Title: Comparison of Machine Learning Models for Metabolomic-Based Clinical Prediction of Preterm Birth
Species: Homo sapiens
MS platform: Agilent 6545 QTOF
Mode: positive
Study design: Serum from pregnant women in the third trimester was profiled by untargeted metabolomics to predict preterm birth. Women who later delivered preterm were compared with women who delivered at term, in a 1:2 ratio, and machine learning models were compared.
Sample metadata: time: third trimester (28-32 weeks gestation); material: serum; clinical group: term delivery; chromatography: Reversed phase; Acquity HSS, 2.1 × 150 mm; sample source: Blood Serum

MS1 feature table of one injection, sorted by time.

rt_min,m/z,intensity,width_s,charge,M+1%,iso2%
0.87,206.894,2.5e3,2,-,-,-
0.87,317.157,1.3e3,1,-,-,-
0.87,134.019,7.4e2,3,-,-,-
0.87,392.794,6.8e2,1,-,-,-
0.87,332.838,5.3e2,2,-,-,-
0.87,334.836,5.1e2,2,-,-,-
0.88,208.890,1.3e3,2,-,-,-
0.88,264.852,8.5e2,2,-,-,-
0.88,266.849,6.6e2,2,-,-,-
0.88,406.037,6.6e2,3,-,-,-
0.88,390.797,5.0e2,1,-,-,-
0.90,219.027,1.2e3,5,-,-,-
0.90,90.055,5.3e2,1,-,-,-
0.90,383.115,1.9e3,8,-,-,-
0.90,548.609,6.5e2,3,-,-,-
0.90,138.906,5.7e2,5,-,-,-
0.91,314.778,1.5e3,4,-,-,-
0.91,316.775,9.6e2,4,-,-,-
0.91,129.102,9.2e2,6,-,-,-
0.91,376.927,7.0e2,6,-,-,-
0.91,490.651,6.7e2,3,-,-,-
0.91,193.154,6.6e2,2,-,-,-
0.91,378.924,6.3e2,5,-,-,-
0.91,488.653,5.8e2,3,-,-,-
0.91,434.689,5.8e2,4,-,-,-
0.91,189.134,5.4e2,3,-,-,-
0.91,106.086,4.8e2,3,-,-,-
0.91,254.824,2.2e3,4,-,-,-
0.91,372.736,1.6e3,3,-,-,-
0.91,258.817,1.4e3,4,-,-,-
0.91,374.733,1.2e3,3,-,-,-
0.91,432.692,1.1e3,3,-,-,-
0.91,430.695,1.1e3,4,-,-,-
0.91,96.922,1.0e3,5,-,-,-
0.91,60.056,6.2e2,7,-,-,-
0.91,455.963,6.1e2,6,-,-,-
0.91,453.966,5.9e2,6,-,-,-
0.91,316.110,5.4e2,4,-,-,-
0.91,376.731,4.8e2,3,-,-,-
0.92,256.820,3.3e3,4,-,-,-
0.92,82.945,1.3e3,7,-,-,-
0.92,152.022,9.8e2,3,-,-,-
0.92,312.781,9.4e2,4,-,-,-
0.92,370.740,6.8e2,4,-,-,-
0.92,200.859,6.5e2,4,-,-,-
0.92,249.107,5.5e2,2,-,-,-
0.92,198.862,1.8e3,5,-,-,-
0.92,154.059,1.4e3,5,-,-,-
0.92,156.042,8.4e2,3,-,-,-
0.92,320.966,7.8e2,6,-,-,-
0.92,231.044,6.6e2,9,-,-,-
0.92,328.128,4.8e2,2,-,-,-
0.93,196.865,1.9e3,4,-,-,-
0.93,160.035,6.9e2,6,-,-,-
0.93,138.053,1.9e3,10,-,-,-
0.93,182.058,1.6e3,2,-,-,-
0.93,318.969,1.1e3,7,-,-,-
0.93,230.953,7.5e2,3,-,-,-
0.93,172.995,7.1e2,3,-,-,-
0.93,257.160,7.0e2,4,-,-,-
0.93,494.841,5.7e2,5,-,-,-
0.94,237.051,1.6e3,6,-,-,-
0.94,261.011,1.1e3,6,-,-,-
0.94,396.008,9.8e2,7,-,-,-
0.94,247.202,5.3e2,4,-,-,-
0.95,219.171,1.1e3,3,-,-,-
0.95,191.040,1.0e3,8,-,-,-
0.95,116.107,8.2e2,6,-,-,-
0.95,263.008,4.8e2,7,-,-,-
0.95,398.005,6.8e2,6,-,-,-
0.96,214.141,3.6e3,3,-,-,-
0.96,143.118,1.5e3,5,-,-,-
0.96,123.117,8.8e2,5,-,-,-
0.96,164.029,6.7e2,8,-,-,-
0.96,247.032,5.0e2,5,-,-,-
0.96,100.112,1.7e3,7,-,-,-
0.96,176.128,1.5e3,7,-,-,-
0.96,234.169,1.4e3,6,-,-,-
0.96,332.167,1.4e3,4,-,-,-
0.96,215.140,1.0e3,6,-,-,-
0.96,270.957,9.6e2,3,-,-,-
0.96,302.212,8.7e2,3,-,-,-
0.96,154.085,8.7e2,7,-,-,-
0.96,162.051,8.5e2,3,-,-,-
0.96,365.299,7.6e2,4,-,-,-
0.96,397.299,6.8e2,3,-,-,-
0.96,246.206,5.9e2,6,-,-,-
0.96,99.092,5.1e2,3,-,-,-
0.97,203.140,3.0e3,6,-,-,-
0.97,134.118,2.6e3,6,-,-,-
0.97,395.302,2.2e3,3,-,-,-
0.97,218.174,2.1e3,5,-,-,-
0.97,180.101,1.6e3,5,-,-,-
0.97,169.058,1.4e3,8,-,-,-
0.97,215.175,1.4e3,5,-,-,-
0.97,123.092,1.2e3,4,-,-,-
0.97,186.149,1.2e3,7,-,-,-
0.97,439.328,1.1e3,3,-,-,-
0.97,306.151,9.0e2,5,-,-,-
0.97,345.273,8.2e2,3,-,-,-
0.97,157.097,7.6e2,7,-,-,-
0.97,351.276,6.1e2,3,-,-,-
0.97,210.112,6.1e2,6,-,-,-
0.97,301.247,5.6e2,5,-,-,-
0.97,171.149,5.5e2,6,-,-,-
0.97,172.169,5.5e2,5,-,-,-
0.97,208.095,5.2e2,7,-,-,-
0.97,185.165,5.0e2,6,-,-,-
0.97,302.131,3.4e3,6,-,-,-
0.97,199.115,2.8e3,7,-,-,-
0.97,208.069,1.5e3,8,-,-,-
0.97,208.154,1.4e3,4,-,-,-
0.97,241.154,1.3e3,7,-,-,-
0.97,198.112,8.6e2,7,-,-,-
0.97,328.222,7.3e2,4,-,-,-
0.97,138.091,7.2e2,4,-,-,-
0.97,199.144,5.0e2,7,-,-,-
0.98,263.109,2.5e3,7,-,-,-
0.98,161.137,1.4e3,6,-,-,-
0.98,216.159,9.6e2,7,-,-,-
0.98,204.159,9.3e2,6,-,-,-
0.98,172.133,9.1e2,7,-,-,-
0.98,217.155,5.2e2,8,-,-,-
0.98,188.128,2.3e3,9,-,-,-
0.98,446.174,6.3e2,5,-,-,-
0.98,172.041,5.7e2,6,-,-,-
0.98,187.109,5.0e2,9,-,-,-
0.99,219.084,1.4e3,9,-,-,-
0.99,291.104,1.3e3,8,-,-,-
0.99,127.072,6.5e2,10,-,-,-
0.99,129.066,5.6e2,10,-,-,-
0.99,226.110,4.9e2,4,-,-,-
1.00,147.077,2.6e3,9,-,-,-
1.00,216.073,1.3e3,9,-,-,-
1.00,141.071,1.1e3,9,-,-,-
1.00,148.060,5.7e2,6,-,-,-
1.00,146.092,5.6e2,5,-,-,-
1.00,142.047,5.6e2,10,-,-,-
1.00,120.066,1.3e3,11,-,-,-
1.00,320.157,6.6e2,8,-,-,-
1.00,209.089,6.4e2,8,-,-,-
1.01,182.081,2.7e3,7,-,-,-
1.01,136.075,6.9e2,8,-,-,-
1.01,148.097,2.9e3,8,-,-,-
1.01,186.074,1.4e3,5,-,-,-
1.01,152.069,1.0e3,10,-,-,-
1.01,104.071,8.0e2,10,-,-,-
1.01,247.078,7.8e2,8,-,-,-
1.01,289.105,6.4e2,6,-,-,-
1.01,196.096,5.0e2,7,-,-,-
1.01,200.125,4.8e2,7,-,-,-
1.02,213.123,2.1e3,7,-,-,-
1.02,240.084,1.0e3,9,-,-,-
1.02,131.089,6.0e2,8,-,-,-
1.02,168.064,5.5e2,8,-,-,-
1.02,178.123,5.4e2,6,-,-,-
1.02,337.146,4.9e2,6,-,-,-
1.02,282.118,4.8e2,8,-,-,-
1.02,205.047,2.3e3,8,-,-,-
1.02,186.112,2.1e3,8,-,-,-
1.02,156.138,1.5e3,9,-,-,-
1.02,160.097,1.2e3,8,-,-,-
1.02,90.055,8.0e2,11,-,-,-
1.02,159.028,7.4e2,9,-,-,-
1.03,170.080,1.6e3,11,-,-,-
1.03,140.032,9.9e2,11,-,-,-
1.03,269.185,7.1e2,9,-,-,-
1.03,291.068,6.1e2,8,-,-,-
1.03,128.071,5.4e2,10,-,-,-
1.03,224.128,5.1e2,7,-,-,-
1.03,117.074,1.7e3,9,-,-,-
1.03,174.112,8.8e2,7,-,-,-
1.03,133.032,7.3e2,7,-,-,-
1.03,284.169,6.8e2,7,-,-,-
1.03,262.128,6.4e2,8,-,-,-
1.03,194.556,6.0e2,15,-,-,-
1.03,226.068,5.7e2,7,-,-,-
1.04,198.074,2.5e3,10,-,-,-
1.04,190.107,1.0e3,10,-,-,-
1.04,204.124,6.4e2,8,-,-,-
1.04,246.102,6.3e2,9,-,-,-
1.04,172.096,5.5e2,9,-,-,-
1.04,217.120,5.2e2,6,-,-,-
1.04,218.102,1.9e3,11,-,-,-
1.04,231.084,1.8e3,10,-,-,-
1.04,192.087,1.0e3,9,-,-,-
1.04,261.094,1.0e3,8,-,-,-
1.04,217.069,9.5e2,11,-,-,-
1.04,70.065,8.5e2,9,-,-,-
1.04,134.027,8.3e2,8,-,-,-
1.04,202.108,6.4e2,9,-,-,-
1.05,150.058,2.9e3,8,-,-,-
1.05,188.092,6.6e2,8,-,-,-
1.05,220.118,6.5e2,8,-,-,-
1.05,203.089,5.8e2,10,-,-,-
1.06,146.081,7.0e2,10,-,-,-
1.06,216.097,5.7e2,6,-,-,-
1.06,173.078,1.5e3,9,-,-,-
1.06,126.055,8.6e2,11,-,-,-
1.06,289.089,7.7e2,11,-,-,-
1.06,184.058,6.7e2,8,-,-,-
1.06,232.117,5.1e2,9,-,-,-
1.07,127.048,2.5e3,9,-,-,-
1.07,152.032,8.4e2,8,-,-,-
1.08,93.055,6.1e2,17,-,-,-
1.09,212.089,1.7e3,10,-,-,-
1.11,175.048,7.8e2,8,-,-,-
1.12,213.037,1.4e3,6,-,-,-
1.12,260.113,1.1e3,13,-,-,-
1.12,224.936,7.5e2,8,-,-,-
1.12,143.032,6.0e2,12,-,-,-
1.13,154.047,1.7e3,8,-,-,-
1.13,202.060,7.7e2,7,-,-,-
1.13,261.022,3.0e3,8,-,-,-
1.13,90.091,7.0e2,15,-,-,-
1.13,100.076,5.9e2,9,-,-,-
1.13,216.030,4.9e2,8,-,-,-
1.14,184.949,5.6e2,9,-,-,-
1.14,223.048,1.7e3,10,-,-,-
1.14,156.036,1.6e3,8,-,-,-
1.14,98.984,1.4e3,8,-,-,-
1.14,172.956,6.6e2,9,-,-,-
1.15,133.927,6.0e2,8,-,-,-
1.15,260.029,5.6e2,9,-,-,-
1.15,153.065,5.2e2,12,-,-,-
1.16,182.951,1.2e3,9,-,-,-
1.16,131.930,1.7e3,9,-,-,-
1.17,229.066,3.1e3,7,-,-,-
1.17,209.060,2.8e3,8,-,-,-
1.17,89.071,6.6e2,3,-,-,-
1.17,88.018,6.0e2,9,-,-,-
1.17,94.504,1.8e3,7,-,-,-
1.18,114.025,1.8e3,7,-,-,-
1.18,120.014,1.2e3,8,-,-,-
1.18,188.000,1.4e3,7,-,-,-
1.19,158.045,2.2e3,13,-,-,-
1.19,193.997,1.6e3,6,-,-,-
1.19,104.040,1.6e3,7,-,-,-
1.19,85.498,9.4e2,6,-,-,-
1.19,215.070,2.1e3,4,-,-,-
1.20,238.013,2.3e3,7,1,22,-
1.20,113.030,1.4e3,7,-,-,-
1.20,157.083,6.0e2,7,-,-,-
1.21,113.963,3.6e3,7,-,-,-
1.21,81.010,1.4e3,8,-,-,-
1.21,311.065,5.7e2,3,-,-,-
1.22,86.518,1.9e3,5,-,-,-
1.22,286.043,1.6e3,5,-,-,-
1.22,89.507,1.4e3,5,-,-,-
1.22,136.048,1.4e3,3,-,-,-
1.22,132.987,1.2e3,2,-,-,-
1.22,88.932,7.6e2,5,-,-,-
1.22,132.004,7.0e2,4,-,-,-
1.22,139.979,6.1e2,6,-,-,-
1.22,213.109,5.6e2,5,-,-,-
1.22,192.979,3.6e3,4,-,-,-
1.22,191.053,3.5e3,7,-,-,-
1.22,191.972,7.6e2,4,-,-,-
1.22,158.963,7.4e2,4,-,-,-
1.22,147.031,5.7e2,8,-,-,-
1.22,161.029,5.6e2,6,-,-,-
1.22,178.010,4.7e2,5,-,-,-
1.23,205.046,6.2e2,2,-,-,-
1.23,149.046,2.8e3,2,-,-,-
1.23,313.079,2.0e3,2,-,-,-
1.23,186.074,1.5e3,7,-,-,-
1.23,219.084,1.3e3,7,-,-,-
1.23,333.045,8.0e2,7,-,-,-
1.23,214.142,7.1e2,7,-,-,-
1.24,167.091,1.7e3,3,-,-,-
1.24,196.042,1.6e3,2,-,-,-
1.24,391.075,1.0e3,6,-,-,-
1.24,111.020,8.3e2,8,-,-,-
1.24,251.043,7.1e2,4,-,-,-
1.24,248.080,5.6e2,4,-,-,-
1.24,284.169,2.2e3,2,-,-,-
1.24,148.097,1.6e3,5,-,-,-
1.24,203.139,1.4e3,4,-,-,-
1.24,119.036,7.8e2,6,-,-,-
1.24,170.082,5.8e2,5,-,-,-
1.25,199.116,2.2e3,4,-,-,-
1.25,104.053,2.0e3,3,-,-,-
1.25,186.112,1.9e3,3,-,-,-
1.25,176.091,1.7e3,3,-,-,-
1.25,125.071,1.5e3,5,-,-,-
1.25,113.033,1.2e3,4,-,-,-
1.25,351.275,1.2e3,3,-,-,-
1.25,191.019,1.2e3,3,-,-,-
1.25,166.085,1.2e3,9,-,-,-
1.25,219.095,1.2e3,2,-,-,-
1.25,134.117,1.2e3,3,-,-,-
1.25,204.159,1.1e3,6,-,-,-
1.25,205.067,1.0e3,5,-,-,-
1.25,84.044,9.9e2,3,-,-,-
1.25,146.118,9.6e2,4,-,-,-
1.25,152.069,9.2e2,7,-,-,-
1.25,299.194,8.6e2,3,-,-,-
1.25,348.163,8.4e2,2,-,-,-
1.25,266.158,8.4e2,2,-,-,-
1.25,110.071,8.2e2,5,-,-,-
1.25,170.117,7.8e2,6,-,-,-
1.25,287.650,7.3e2,3,2,45,-
1.25,337.062,6.7e2,2,-,-,-
1.25,312.110,6.3e2,3,-,-,-
1.25,201.123,6.3e2,2,-,-,-
1.25,200.127,6.2e2,4,-,-,-
1.25,373.065,6.2e2,2,-,-,-
1.25,139.050,5.9e2,4,-,-,-
1.25,194.619,5.9e2,5,-,-,-
1.25,190.052,5.9e2,3,-,-,-
1.25,187.108,5.7e2,4,-,-,-
1.25,140.143,5.2e2,4,-,-,-
1.25,231.047,5.1e2,3,-,-,-
1.25,180.101,3.3e3,3,1,14,-
1.25,215.175,3.2e3,4,-,-,-
1.25,91.054,3.1e3,3,-,-,-
1.25,124.086,2.8e3,4,-,-,-
1.25,276.143,2.8e3,5,1,15,-
1.25,124.076,2.6e3,4,-,-,-
1.25,95.049,2.4e3,3,-,-,-
1.25,198.112,2.3e3,5,-,-,-
1.25,153.040,2.1e3,3,-,-,-
1.25,299.028,2.0e3,5,-,-,-
1.25,218.103,2.0e3,4,-,-,-
1.25,217.067,2.0e3,8,-,-,-
1.25,204.063,1.9e3,3,-,-,-
1.25,439.328,1.9e3,3,1,23,37
1.25,311.195,1.8e3,4,1,21,-
1.25,190.107,1.8e3,5,-,-,-
1.25,184.096,1.6e3,6,-,-,-
1.25,152.032,1.5e3,4,-,-,-
1.25,143.032,1.5e3,9,-,-,-
1.25,174.992,1.4e3,8,-,-,-
1.25,298.184,1.3e3,3,-,-,-
1.25,344.132,1.1e3,3,-,-,-
1.25,302.120,1.1e3,3,-,-,-
1.25,172.169,1.1e3,4,-,-,-
1.25,318.078,1.1e3,4,-,-,-
1.25,267.058,1.1e3,3,-,-,-
1.25,318.118,1.1e3,2,-,-,-
1.25,154.085,1.1e3,8,-,-,-
1.25,234.169,1.0e3,6,-,-,-
1.25,216.097,1.0e3,3,-,-,-
1.25,234.097,9.8e2,3,-,-,-
1.25,147.076,9.7e2,4,-,-,-
1.25,116.106,8.8e2,5,-,-,-
1.25,128.070,8.5e2,4,-,-,-
1.25,259.127,8.4e2,3,-,-,-
1.25,146.081,8.4e2,3,-,-,-
1.25,184.057,8.1e2,7,-,-,-
1.25,293.170,7.8e2,2,-,-,-
1.25,315.000,6.9e2,5,-,-,-
1.25,205.118,6.2e2,4,-,-,-
1.25,357.164,6.2e2,2,-,-,-
1.25,303.029,6.0e2,4,-,-,-
1.25,260.159,5.9e2,3,-,-,-
1.25,142.122,5.9e2,5,-,-,-
1.25,190.143,5.9e2,4,-,-,-
1.25,172.096,5.8e2,4,-,-,-
1.25,179.118,5.7e2,3,-,-,-
1.25,226.045,5.6e2,5,-,-,-
1.25,206.138,5.2e2,3,-,-,-
1.25,359.044,5.2e2,2,-,-,-
1.25,248.111,5.1e2,4,-,-,-
1.25,56.049,5.1e2,3,-,-,-
1.25,353.273,4.9e2,2,-,-,-
1.25,245.150,4.9e2,3,-,-,-
1.25,228.122,4.8e2,4,-,-,-
1.25,388.228,4.8e2,3,-,-,-
1.26,159.028,3.1e3,8,-,-,-
1.26,218.174,3.0e3,4,1,12,-
1.26,186.149,2.9e3,6,1,14,-
1.26,236.999,2.0e3,5,-,-,-
1.26,153.065,2.0e3,4,-,-,-
1.26,123.116,1.6e3,4,-,-,-
1.26,198.148,1.4e3,4,-,-,-
1.26,337.145,1.4e3,7,-,-,-
1.26,247.078,1.4e3,8,-,-,-
1.26,139.075,1.3e3,4,-,-,-
1.26,172.133,1.2e3,5,-,-,-
1.26,232.117,1.2e3,4,-,-,-
1.26,328.222,1.1e3,5,-,-,-
1.26,149.080,9.8e2,6,-,-,-
1.26,160.107,9.7e2,5,-,-,-
1.26,316.135,9.1e2,8,-,-,-
1.26,152.107,7.8e2,4,-,-,-
1.26,230.063,7.1e2,3,-,-,-
1.26,176.128,6.8e2,4,-,-,-
1.26,326.242,6.8e2,4,-,-,-
1.26,405.025,6.7e2,3,-,-,-
1.26,226.107,6.5e2,4,-,-,-
1.26,381.135,5.9e2,3,-,-,-
1.26,111.053,5.4e2,7,-,-,-
1.26,234.133,5.0e2,4,-,-,-
1.26,214.108,5.0e2,5,-,-,-
1.26,247.129,4.9e2,3,-,-,-
1.26,245.074,4.8e2,2,-,-,-
1.27,188.127,3.2e3,5,-,-,-
1.27,138.091,2.6e3,4,-,-,-
1.27,200.164,1.7e3,5,-,-,-
